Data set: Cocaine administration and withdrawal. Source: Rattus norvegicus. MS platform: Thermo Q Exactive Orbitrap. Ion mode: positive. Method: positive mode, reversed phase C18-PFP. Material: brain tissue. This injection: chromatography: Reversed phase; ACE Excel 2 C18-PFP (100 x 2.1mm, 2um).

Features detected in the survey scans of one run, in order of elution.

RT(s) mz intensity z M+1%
166 334.2 3.0e4 - -
166 544.5 3.0e4 - -
166 661.0 7.8e4 - -
166 618.1 4.9e4 - -
166 730.6 4.4e4 1 66
166 267.2 4.3e4 - -
166 323.4 4.1e4 - -
166 948.1 4.0e4 - -
166 640.9 4.0e4 - -
167 238.2 1.4e5 - -
167 301.3 7.2e4 - -
167 682.9 4.8e4 - -
167 240.2 4.8e4 - -
167 742.4 4.3e4 - -
167 564.5 4.2e4 - -
167 772.4 3.6e4 - -
167 806.1 3.3e4 - -
167 248.1 1.1e5 - -
167 161.1 5.3e4 - -
167 683.4 4.6e4 - -
167 719.5 4.5e4 - -
167 720.2 4.4e4 - -
167 824.3 3.8e4 - -
167 435.9 3.7e4 - -
167 753.2 3.5e4 - -
167 622.4 3.4e4 - -
168 178.1 7.9e4 - -
168 743.1 7.6e4 1 43
168 928.2 6.7e4 - -
168 531.6 5.6e4 - -
168 989.9 5.2e4 - -
168 902.8 3.7e4 - -
168 321.3 3.7e4 - -
168 756.9 3.3e4 - -
168 563.6 1.3e5 - -
168 493.6 1.3e5 - -
168 751.2 9.5e4 - -
168 869.5 9.3e4 - -
168 257.2 5.9e4 - -
168 371.3 5.7e4 - -
168 779.1 5.6e4 - -
168 630.1 4.7e4 1 60
168 393.3 4.4e4 - -
168 613.3 3.9e4 - -
168 664.4 3.1e4 - -
168 619.8 3.0e4 - -
168 492.1 9.5e4 - -
168 536.1 6.8e4 - -
168 454.3 6.6e4 1 27
168 803.4 6.2e4 1 64
168 532.7 4.8e4 - -
168 633.5 4.8e4 - -
168 451.1 4.5e4 - -
168 763.6 4.2e4 - -
168 982.9 3.8e4 - -
168 714.4 3.7e4 - -
168 816.2 3.5e4 - -
168 812.7 3.2e4 - -
168 998.7 3.2e4 - -
168 718.7 3.0e4 - -
169 522.0 1.2e5 - -
169 882.5 1.1e5 - -
169 652.7 1.0e5 - -
169 672.7 9.7e4 - -
169 491.9 9.1e4 - -
169 980.7 8.1e4 1 22
169 693.4 6.4e4 - -
169 665.1 6.4e4 - -
169 629.7 5.2e4 - -
169 600.7 4.6e4 1 51
169 835.3 4.6e4 - -
169 817.4 4.4e4 - -
169 440.6 3.9e4 - -
169 820.1 3.7e4 - -
169 648.5 7.9e4 - -
169 693.1 7.0e4 - -
169 340.3 6.9e4 - -
169 872.9 6.2e4 - -
169 207.0 6.1e4 - -
169 556.2 5.6e4 - -
169 545.4 4.6e4 - -
169 726.4 4.3e4 - -
169 975.0 4.2e4 - -
169 430.3 4.0e4 - -
169 762.4 3.8e4 - -
169 983.4 3.6e4 - -
169 645.6 3.3e4 - -
169 860.2 3.2e4 - -
169 643.7 3.0e4 - -
169 993.6 3.0e4 - -
170 897.0 1.1e5 1 29
170 574.6 1.1e5 1 30
170 194.2 7.9e4 - -
170 873.9 6.5e4 1 86
170 339.3 6.5e4 - -
170 605.4 6.4e4 - -
170 882.0 5.6e4 - -
170 741.8 5.4e4 - -
170 206.4 5.2e4 - -
170 761.9 4.9e4 - -
